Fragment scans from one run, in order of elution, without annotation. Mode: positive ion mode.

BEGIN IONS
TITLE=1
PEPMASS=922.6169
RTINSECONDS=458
97.076 150
229.920 153
236.958 183
247.936 505
297.170 165
321.928 453
337.101 239
340.937 138
453.944 157
545.974 176
565.960 266
677.976 860
678.974 142
789.986 999
790.987 221
817.555 150
875.618 142
922.613 610
END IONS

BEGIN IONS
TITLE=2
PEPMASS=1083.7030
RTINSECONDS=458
87.044 105
140.062 46
226.948 81
301.216 49
457.953 40
465.236 43
605.345 57
804.051 41
975.135 43
991.719 52
1012.922 44
1037.680 102
1038.696 52
1052.263 44
1079.775 59
1080.794 41
1081.758 49
1083.700 999
END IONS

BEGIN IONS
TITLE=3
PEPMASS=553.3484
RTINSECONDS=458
87.044 91
158.960 26
184.894 32
200.121 24
226.948 29
278.239 26
311.291 26
337.100 28
356.202 23
357.198 31
384.863 23
483.301 37
531.327 23
545.365 27
550.635 172
550.875 91
551.636 44
553.347 999
END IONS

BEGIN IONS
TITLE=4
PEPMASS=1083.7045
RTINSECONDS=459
87.046 48
337.106 58
366.149 39
378.909 51
437.196 87
454.874 47
467.843 74
521.883 42
535.246 47
634.521 39
852.719 51
948.820 42
1021.815 43
1037.703 137
1038.707 114
1040.521 40
1079.675 42
1083.700 999
END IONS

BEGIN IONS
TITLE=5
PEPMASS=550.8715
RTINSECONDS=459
87.044 999
90.974 300
117.093 350
184.889 312
195.096 350
226.955 337
229.975 275
331.169 287
338.108 512
341.181 275
354.819 375
438.794 412
481.211 287
489.349 425
515.324 450
530.352 287
549.325 325
549.369 675
END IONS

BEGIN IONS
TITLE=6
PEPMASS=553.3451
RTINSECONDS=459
87.044 103
158.963 31
200.119 41
225.033 34
229.141 32
241.100 48
261.164 33
338.082 49
429.278 43
454.959 42
512.080 43
518.362 32
550.130 40
550.626 261
551.324 43
551.385 55
551.609 69
553.346 999
END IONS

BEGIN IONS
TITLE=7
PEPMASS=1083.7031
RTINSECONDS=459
140.060 46
226.951 148
258.902 49
312.841 39
327.215 65
365.133 56
387.759 42
538.522 40
573.185 42
654.814 39
778.725 49
783.678 40
870.726 62
1037.652 63
1037.705 85
1042.764 63
1081.764 39
1083.703 999
END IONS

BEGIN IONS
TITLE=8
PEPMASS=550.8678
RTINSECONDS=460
87.046 874
110.071 569
200.122 999
229.142 292
254.907 305
258.159 319
268.939 319
271.150 333
280.896 292
283.848 361
298.345 292
299.349 305
323.171 319
338.108 611
357.186 319
530.775 486
549.259 375
550.870 388
END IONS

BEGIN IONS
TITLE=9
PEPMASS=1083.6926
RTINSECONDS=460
90.976 383
115.967 342
141.089 424
200.955 411
226.956 616
262.922 383
337.099 616
488.790 370
564.850 356
842.765 411
979.787 383
987.061 370
1016.956 644
1019.727 356
1036.149 424
1037.674 712
1079.736 999
1080.754 438
END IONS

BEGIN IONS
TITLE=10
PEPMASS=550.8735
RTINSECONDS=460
87.046 999
175.135 350
179.049 273
182.984 415
198.123 311
221.143 467
229.139 467
241.108 649
256.261 363
276.880 273
299.362 286
345.036 260
410.830 286
495.342 273
524.339 454
530.836 286
531.355 286
537.891 260
END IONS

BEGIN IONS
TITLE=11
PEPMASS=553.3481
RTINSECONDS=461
87.041 40
150.127 39
226.956 116
298.345 53
301.963 42
337.098 56
352.896 40
356.816 35
418.849 69
464.844 43
478.444 58
496.061 35
549.842 47
550.606 47
550.641 141
551.381 40
551.633 109
553.346 999
END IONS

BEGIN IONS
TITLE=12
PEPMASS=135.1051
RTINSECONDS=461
120.083 999
END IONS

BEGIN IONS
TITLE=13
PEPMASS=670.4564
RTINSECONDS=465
90.978 177
128.952 266
135.001 157
157.092 128
158.967 172
197.120 143
213.108 133
216.901 197
226.954 379
269.868 162
311.301 133
323.106 143
362.883 143
365.138 177
371.247 138
623.808 138
667.429 143
670.455 999
END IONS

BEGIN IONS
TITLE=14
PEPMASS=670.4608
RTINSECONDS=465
158.966 26
175.129 26
185.097 26
215.119 36
226.950 30
311.282 28
362.927 37
380.682 39
404.934 35
486.011 35
603.419 30
659.472 33
667.394 40
667.945 43
668.094 28
668.484 109
668.546 35
670.461 999
END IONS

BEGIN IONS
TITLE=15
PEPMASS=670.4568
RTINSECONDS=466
90.976 29
117.092 37
175.134 58
186.117 22
273.210 19
283.916 21
291.210 25
337.106 21
410.817 15
419.840 18
605.042 16
633.203 16
659.475 33
662.992 19
667.783 17
667.985 31
668.467 22
670.456 999
END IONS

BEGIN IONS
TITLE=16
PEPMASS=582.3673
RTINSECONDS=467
87.044 485
88.050 78
159.970 86
204.917 75
234.087 93
242.922 97
258.164 112
269.863 78
288.199 175
312.300 75
365.204 131
442.522 179
456.839 82
491.297 93
524.343 82
527.054 104
533.329 112
582.370 999
END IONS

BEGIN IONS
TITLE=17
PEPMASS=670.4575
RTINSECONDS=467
117.090 75
140.071 15
161.023 13
175.136 29
186.131 14
273.192 12
302.713 15
337.102 51
389.810 13
409.030 13
428.787 13
492.223 14
530.158 14
561.363 15
658.013 16
667.975 41
668.480 69
670.458 999
END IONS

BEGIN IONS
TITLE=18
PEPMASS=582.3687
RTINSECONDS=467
87.044 206
115.078 42
158.966 66
182.893 48
226.953 87
252.224 42
258.161 90
264.922 78
345.213 49
355.252 51
381.246 68
388.858 48
457.286 53
545.809 61
559.372 88
560.359 59
560.386 49
582.367 999
END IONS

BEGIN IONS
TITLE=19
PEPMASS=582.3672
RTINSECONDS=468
87.044 130
90.982 14
217.115 14
226.954 36
227.937 19
258.161 17
270.946 15
367.158 18
495.997 15
545.886 16
559.851 28
560.384 40
562.554 28
574.362 15
579.368 16
579.890 61
580.398 45
582.369 999
END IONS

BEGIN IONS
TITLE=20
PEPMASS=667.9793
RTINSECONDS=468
117.092 603
184.884 250
215.154 375
226.950 284
233.176 361
291.228 229
337.103 506
346.783 215
353.083 250
362.923 243
365.127 243
371.229 278
422.853 215
567.086 264
638.477 243
640.534 236
665.447 222
667.978 999
END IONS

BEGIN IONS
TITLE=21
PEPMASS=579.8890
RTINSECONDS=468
87.046 287
128.953 237
156.062 287
175.124 221
200.123 999
203.128 418
224.882 254
334.241 262
442.790 270
530.840 213
545.357 311
559.197 229
559.371 679
560.382 287
560.721 287
560.809 213
577.383 205
579.889 934
END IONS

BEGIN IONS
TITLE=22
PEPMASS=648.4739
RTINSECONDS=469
99.080 45
115.072 37
117.091 81
128.954 33
175.134 42
183.066 38
226.915 40
233.177 56
336.988 32
337.105 999
338.106 132
339.111 30
378.829 37
400.902 32
448.947 38
582.385 45
645.493 46
648.477 61
END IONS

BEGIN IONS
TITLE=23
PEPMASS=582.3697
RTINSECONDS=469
81.031 33
87.043 50
88.048 18
152.994 18
200.126 40
203.128 43
258.166 44
269.130 22
312.850 17
400.883 24
495.089 17
545.362 18
559.363 36
559.879 25
562.554 23
579.895 34
580.390 83
582.367 999
END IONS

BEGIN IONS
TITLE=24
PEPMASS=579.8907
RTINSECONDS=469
87.043 999
98.916 316
141.070 430
158.963 329
226.957 658
229.138 645
242.016 329
258.165 354
261.166 367
298.317 379
337.095 367
337.122 430
517.121 354
530.712 354
533.331 557
559.354 645
559.861 341
578.381 341
END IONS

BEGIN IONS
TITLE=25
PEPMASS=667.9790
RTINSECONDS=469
117.090 889
175.128 500
186.128 402
215.148 609
226.956 743
257.036 414
268.264 414
282.205 451
302.208 999
337.108 426
362.124 487
429.295 414
487.319 451
546.381 451
548.135 414
624.486 536
659.470 560
665.903 548
END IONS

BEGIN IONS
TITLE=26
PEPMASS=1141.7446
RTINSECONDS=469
158.965 56
167.071 49
192.003 60
226.948 99
236.970 52
290.007 52
322.892 60
331.092 73
338.098 49
430.913 58
576.695 54
594.139 51
658.798 47
829.823 58
1095.740 69
1096.737 105
1096.960 69
1141.750 999
END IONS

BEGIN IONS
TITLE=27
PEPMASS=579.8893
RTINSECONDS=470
81.032 389
87.044 791
111.120 305
145.087 375
184.887 916
200.118 416
203.128 389
226.947 874
258.161 416
269.902 611
313.202 430
337.245 333
354.248 347
359.073 347
468.868 361
559.359 999
577.426 389
579.896 888
END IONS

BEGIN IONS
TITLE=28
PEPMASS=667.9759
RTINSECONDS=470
117.093 784
140.960 476
175.133 661
177.015 461
186.124 553
205.044 430
226.951 676
243.934 553
244.153 676
263.095 446
269.266 753
331.233 799
385.230 492
523.477 815
572.828 461
634.900 584
659.470 999
659.938 430
END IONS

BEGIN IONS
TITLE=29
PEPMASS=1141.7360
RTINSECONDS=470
90.985 69
140.069 69
226.950 117
226.995 71
291.158 64
335.202 96
352.735 80
378.819 62
383.212 62
530.871 80
673.028 62
993.634 66
1082.158 85
1094.249 92
1095.740 101
1137.812 121
1138.417 71
1141.742 999
END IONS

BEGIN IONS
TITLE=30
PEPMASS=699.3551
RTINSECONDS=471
158.957 124
159.962 95
200.955 134
226.953 223
245.870 89
312.854 86
314.787 89
332.913 76
337.104 999
338.115 391
367.144 111
419.279 80
426.940 76
430.907 95
440.202 99
498.915 92
560.813 80
695.972 95
END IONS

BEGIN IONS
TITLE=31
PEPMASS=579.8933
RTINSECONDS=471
81.033 427
87.045 427
133.984 236
200.118 272
205.045 200
212.142 263
226.905 254
229.152 309
233.171 227
264.928 245
337.103 200
377.015 209
413.932 300
417.411 191
445.862 182
470.172 454
531.790 182
559.365 999
END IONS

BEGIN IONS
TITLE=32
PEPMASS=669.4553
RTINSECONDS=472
194.943 317
200.956 307
215.142 237
237.916 237
285.033 247
337.095 336
360.133 247
362.240 277
385.409 356
389.262 999
446.397 495
462.892 386
531.763 247
603.461 317
643.483 346
662.399 247
666.975 801
667.793 287
END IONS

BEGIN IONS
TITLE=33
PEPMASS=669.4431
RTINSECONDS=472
81.037 88
117.090 88
173.119 88
186.120 109
226.950 165
235.168 106
301.173 97
302.212 94
340.113 91
362.922 162
504.316 112
536.002 91
591.405 94
599.179 115
621.393 88
659.460 112
666.886 109
669.450 999
END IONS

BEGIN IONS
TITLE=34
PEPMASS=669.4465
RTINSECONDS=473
117.092 79
157.099 66
161.136 75
175.135 61
186.909 59
211.102 103
215.144 59
226.947 226
246.863 70
262.090 88
311.295 66
424.768 61
652.777 88
660.470 68
662.689 77
663.446 66
667.440 127
669.450 999
END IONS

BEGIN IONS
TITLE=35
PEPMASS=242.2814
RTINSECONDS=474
201.181 64
212.153 36
242.284 999
END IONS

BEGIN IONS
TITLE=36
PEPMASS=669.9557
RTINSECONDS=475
90.974 234
117.083 243
140.974 243
162.897 270
215.170 378
221.112 243
221.981 378
226.952 612
233.187 423
298.982 270
337.102 333
353.010 279
448.293 432
525.374 261
605.420 234
667.456 234
667.668 270
669.958 999
END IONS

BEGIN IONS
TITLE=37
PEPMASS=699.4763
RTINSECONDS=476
90.976 84
128.953 44
159.964 59
194.992 45
226.950 294
244.163 56
298.260 51
337.108 358
338.107 76
345.256 51
346.802 59
430.933 117
485.205 45
554.951 48
587.793 45
688.490 54
697.474 48
699.475 999
END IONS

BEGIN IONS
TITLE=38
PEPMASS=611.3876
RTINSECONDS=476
87.044 151
151.146 43
164.926 40
198.839 38
200.958 172
284.278 61
337.104 84
404.914 37
470.926 61
472.901 49
483.035 41
588.873 43
589.384 40
608.320 41
608.910 40
609.398 55
609.723 56
611.388 999
END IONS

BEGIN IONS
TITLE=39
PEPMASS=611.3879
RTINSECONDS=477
87.047 69
200.953 30
216.929 29
229.144 50
267.149 60
286.842 30
316.200 39
336.928 49
337.101 74
404.913 62
445.261 29
445.297 42
511.721 30
589.354 36
608.909 49
609.335 61
609.417 44
611.385 999
END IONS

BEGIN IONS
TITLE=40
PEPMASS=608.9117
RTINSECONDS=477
87.044 847
90.975 195
151.105 246
185.885 166
216.902 181
226.956 507
287.190 261
302.210 319
336.950 203
338.107 290
355.249 217
417.246 290
452.796 181
472.903 210
496.826 174
536.053 195
607.272 195
608.915 999
END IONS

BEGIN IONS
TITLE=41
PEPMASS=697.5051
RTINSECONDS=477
90.978 226
117.093 297
158.957 213
175.095 168
175.131 251
176.137 342
184.884 335
200.951 239
215.152 206
216.926 200
226.948 760
267.129 174
322.893 206
337.100 999
421.908 213
498.897 219
584.762 213
650.004 187
END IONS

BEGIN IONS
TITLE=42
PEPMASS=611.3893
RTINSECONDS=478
87.045 85
99.082 19
115.074 22
139.074 18
200.121 19
200.953 31
204.209 24
235.154 21
277.221 18
337.108 25
340.849 20
399.229 22
534.319 18
567.349 20
589.958 19
608.904 58
609.412 91
611.388 999
END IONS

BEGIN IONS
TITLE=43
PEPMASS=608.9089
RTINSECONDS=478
87.045 999
88.046 145
195.150 108
200.121 182
203.117 121
229.140 108
233.174 269
274.219 118
337.098 182
338.229 98
404.929 94
544.064 114
574.411 91
588.389 131
605.421 111
606.415 108
607.097 104
608.911 299
END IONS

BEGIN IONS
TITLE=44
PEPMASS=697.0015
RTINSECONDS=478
81.034 208
117.090 358
186.902 208
215.137 225
226.871 208
244.155 333
270.204 291
299.169 266
314.245 233
337.107 999
347.136 233
360.743 283
401.301 216
563.383 208
689.475 208
693.982 208
695.281 241
696.993 216
END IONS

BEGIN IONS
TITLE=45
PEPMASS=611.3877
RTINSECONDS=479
87.045 108
97.068 19
117.095 17
200.115 19
200.948 47
203.126 45
226.948 29
229.147 40
336.931 32
434.371 23
574.878 27
588.384 56
588.885 18
589.375 27
608.912 60
609.338 28
609.411 80
611.390 999
END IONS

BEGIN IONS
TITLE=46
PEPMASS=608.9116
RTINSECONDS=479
88.045 443
226.949 509
254.905 339
263.119 264
287.693 283
337.107 744
338.118 603
378.827 236
399.234 405
403.106 264
436.865 283
472.902 547
574.884 245
588.387 556
588.883 537
589.387 254
605.387 330
608.918 999
END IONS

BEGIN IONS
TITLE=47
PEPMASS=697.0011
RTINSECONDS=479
158.964 636
175.131 362
186.126 318
191.106 340
244.174 626
262.772 307
273.153 307
302.209 494
309.240 351
329.191 494
337.104 999
431.280 362
628.787 340
669.797 329
677.466 307
680.730 428
690.483 428
697.001 955
END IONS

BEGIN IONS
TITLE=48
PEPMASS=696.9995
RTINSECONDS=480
117.093 999
140.076 358
175.135 325
177.154 441
184.885 266
226.946 366
267.182 241
273.188 275
337.106 641
338.105 283
437.290 341
447.827 333
561.377 308
603.741 358
649.197 266
676.297 250
682.662 283
697.003 666
END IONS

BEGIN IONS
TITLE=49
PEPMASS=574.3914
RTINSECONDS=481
135.000 84
162.989 59
184.038 87
250.872 67
261.089 90
265.121 59
273.207 67
291.212 90
317.172 64
333.156 70
352.903 59
365.139 165
368.883 78
459.100 73
482.754 84
555.106 64
572.866 98
574.391 999
END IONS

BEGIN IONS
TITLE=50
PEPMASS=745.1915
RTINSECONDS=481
99.081 182
117.093 248
132.989 188
158.967 303
200.954 273
226.949 363
264.929 212
336.929 188
463.270 194
467.823 212
554.827 248
582.329 200
695.971 188
698.824 188
718.687 212
736.559 206
743.561 303
745.187 999
END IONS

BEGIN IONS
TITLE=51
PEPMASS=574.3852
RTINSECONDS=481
87.038 69
90.976 55
184.889 100
186.906 55
206.135 69
216.918 69
226.951 116
254.913 51
301.221 59
337.115 55
355.276 51
365.140 106
390.878 82
413.380 106
459.867 53
530.333 57
541.523 53
574.386 999
END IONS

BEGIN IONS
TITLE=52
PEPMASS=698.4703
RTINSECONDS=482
90.977 406
157.097 188
185.115 194
186.124 194
216.924 248
226.951 369
233.176 315
296.984 176
337.106 442
430.911 206
447.283 218
623.308 176
679.458 224
688.973 260
692.802 188
696.542 218
696.628 230
698.463 999
END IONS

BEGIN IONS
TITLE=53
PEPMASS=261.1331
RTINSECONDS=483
133.061 84
177.174 89
179.108 74
184.885 56
195.099 41
206.104 48
261.130 999
END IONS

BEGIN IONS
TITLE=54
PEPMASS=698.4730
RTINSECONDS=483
81.032 160
90.977 129
117.096 157
158.961 196
186.121 95
215.145 210
226.952 219
289.127 98
317.310 109
337.105 317
398.278 95
429.173 90
430.912 230
450.662 90
578.877 98
688.488 149
695.997 174
698.475 999
END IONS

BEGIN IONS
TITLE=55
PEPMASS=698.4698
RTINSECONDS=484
87.050 67
90.956 69
117.094 111
161.000 73
175.133 75
216.927 124
226.950 257
271.150 79
294.934 111
337.109 280
430.929 144
503.315 150
505.321 87
566.825 85
662.461 69
662.964 71
671.900 83
698.474 999
END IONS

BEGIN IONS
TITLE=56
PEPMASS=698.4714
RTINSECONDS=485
175.131 96
200.947 52
226.947 230
233.171 64
291.891 56
301.178 54
336.853 82
337.103 157
362.936 57
430.914 80
439.110 54
544.536 56
634.889 54
665.916 50
695.986 92
696.477 84
696.881 56
698.466 999
END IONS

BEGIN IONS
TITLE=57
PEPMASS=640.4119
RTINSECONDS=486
87.045 137
88.047 34
121.006 33
158.968 32
203.131 73
226.953 107
252.878 38
287.177 30
308.295 35
319.209 52
390.872 32
526.844 41
622.989 33
629.445 30
637.542 122
637.940 112
638.623 35
640.409 999
END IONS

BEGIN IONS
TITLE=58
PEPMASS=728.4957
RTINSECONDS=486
87.044 106
99.080 103
158.964 154
163.051 97
175.130 85
186.125 106
216.920 85
218.922 121
226.958 136
256.968 78
313.273 136
320.864 166
441.020 81
698.963 103
721.253 78
725.500 130
725.829 287
728.503 999
END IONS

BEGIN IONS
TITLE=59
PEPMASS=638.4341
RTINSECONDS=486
81.031 411
87.043 793
119.043 705
140.069 470
184.890 852
186.912 455
229.136 676
233.188 543
258.164 500
306.168 455
342.736 470
362.932 455
381.323 485
430.899 838
617.352 529
617.412 764
635.139 999
635.507 573
END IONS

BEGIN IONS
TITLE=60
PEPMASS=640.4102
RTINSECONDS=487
87.045 127
211.127 26
229.141 38
287.181 33
311.198 26
325.194 24
337.106 33
566.908 24
611.401 24
617.419 26
617.900 25
636.949 24
637.534 31
637.923 56
638.385 40
638.435 58
638.577 37
640.409 999
END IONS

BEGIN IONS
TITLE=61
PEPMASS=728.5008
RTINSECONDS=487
101.095 86
176.137 73
206.132 55
252.881 53
327.918 40
329.236 40
388.855 55
494.187 38
601.397 45
659.683 42
693.972 40
699.501 40
699.967 42
725.494 47
725.778 44
725.832 42
725.999 40
728.501 999
END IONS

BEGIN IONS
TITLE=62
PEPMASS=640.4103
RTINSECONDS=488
87.043 59
145.084 14
203.133 16
254.897 17
261.176 16
303.162 13
312.288 14
338.108 13
343.203 14
589.887 13
617.409 46
617.910 21
618.411 19
637.523 21
637.932 84
638.436 33
638.536 21
640.409 999
END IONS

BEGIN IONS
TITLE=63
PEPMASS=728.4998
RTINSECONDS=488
157.123 49
177.114 24
184.884 41
186.121 26
215.154 24
226.949 25
233.941 26
254.898 27
423.192 28
455.194 30
717.999 32
724.590 38
725.503 60
725.618 64
726.032 45
726.169 36
726.514 71
728.499 999
END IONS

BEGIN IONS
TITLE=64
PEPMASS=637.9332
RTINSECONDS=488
87.044 999
141.878 252
145.092 247
158.964 214
184.885 285
186.907 241
203.126 236
226.948 390
229.144 500
258.166 351
287.180 198
311.310 192
351.047 214
371.247 225
430.907 230
595.939 258
623.711 258
637.928 714
END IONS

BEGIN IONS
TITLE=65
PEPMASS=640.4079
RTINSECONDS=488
87.044 64
200.121 14
226.952 16
229.146 18
258.166 25
316.729 15
366.006 13
531.315 12
603.403 14
617.405 24
617.906 18
618.411 23
636.899 14
637.431 12
637.870 15
637.926 98
638.436 106
640.412 999
END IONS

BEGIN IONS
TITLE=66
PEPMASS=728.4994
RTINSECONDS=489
81.031 20
87.045 23
117.091 28
158.964 18
233.174 17
421.903 17
616.070 17
655.835 19
681.835 21
717.509 16
724.606 39
725.515 19
725.851 26
726.007 49
726.139 24
726.398 17
726.524 76
728.497 999
END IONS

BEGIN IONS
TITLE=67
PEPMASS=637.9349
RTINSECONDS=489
87.045 999
90.977 185
158.963 189
197.123 145
200.118 125
226.910 161
226.954 616
316.201 197
362.923 254
384.890 121
430.923 129
545.775 137
563.171 193
572.337 137
612.177 145
617.404 451
617.908 290
637.936 427
END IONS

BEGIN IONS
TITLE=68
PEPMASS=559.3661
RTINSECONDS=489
81.070 76
99.069 53
177.119 51
185.891 53
216.921 78
226.948 99
238.933 51
242.287 51
264.173 70
294.939 49
298.275 53
424.065 55
507.325 49
536.384 66
557.307 72
557.370 60
557.395 66
559.372 999
END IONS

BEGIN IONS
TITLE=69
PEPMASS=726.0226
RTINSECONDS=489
137.105 132
141.929 132
157.117 128
170.201 132
175.129 289
184.890 185
185.890 136
190.922 128
226.953 180
233.175 189
362.900 136
387.258 156
479.346 189
524.828 185
718.016 148
723.480 177
723.602 999
726.025 457
END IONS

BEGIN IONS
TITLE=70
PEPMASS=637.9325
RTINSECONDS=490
87.044 823
117.089 235
140.069 285
223.096 227
226.952 999
227.948 235
229.148 218
241.113 386
256.128 269
258.160 378
337.089 277
343.204 260
362.922 386
527.359 252
604.297 243
617.402 411
617.870 227
637.937 487
END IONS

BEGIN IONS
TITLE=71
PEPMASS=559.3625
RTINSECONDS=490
80.948 55
167.006 59
177.120 82
181.121 96
186.911 49
216.923 63
221.003 53
226.950 141
235.165 135
252.875 63
283.261 49
326.901 49
328.869 76
329.260 67
433.875 63
553.012 51
557.393 72
559.368 999
END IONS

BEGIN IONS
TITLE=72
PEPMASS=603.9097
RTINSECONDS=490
99.080 72
158.964 63
202.174 69
226.950 116
264.171 91
331.226 77
332.187 83
332.956 69
337.108 151
424.968 113
448.885 91
472.804 66
530.021 94
600.934 77
601.205 85
601.489 74
601.940 69
603.915 999
END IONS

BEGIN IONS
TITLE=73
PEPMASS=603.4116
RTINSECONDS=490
133.980 26
157.127 87
173.114 29
177.121 33
185.040 28
205.083 31
206.140 32
226.950 32
235.169 24
243.943 23
266.851 22
337.107 22
391.832 31
416.696 22
464.915 32
567.416 23
601.412 33
603.410 999
END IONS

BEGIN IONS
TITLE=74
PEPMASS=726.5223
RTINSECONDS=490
117.092 398
157.109 471
175.131 999
195.160 333
240.268 341
255.063 308
321.861 365
337.105 325
447.297 292
456.844 382
505.333 341
602.180 292
692.436 300
717.509 341
717.979 365
723.047 300
723.625 365
726.519 755
END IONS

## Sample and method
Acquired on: maXis
Run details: run type: blank
Dataset: Danone fermentation study
Accession: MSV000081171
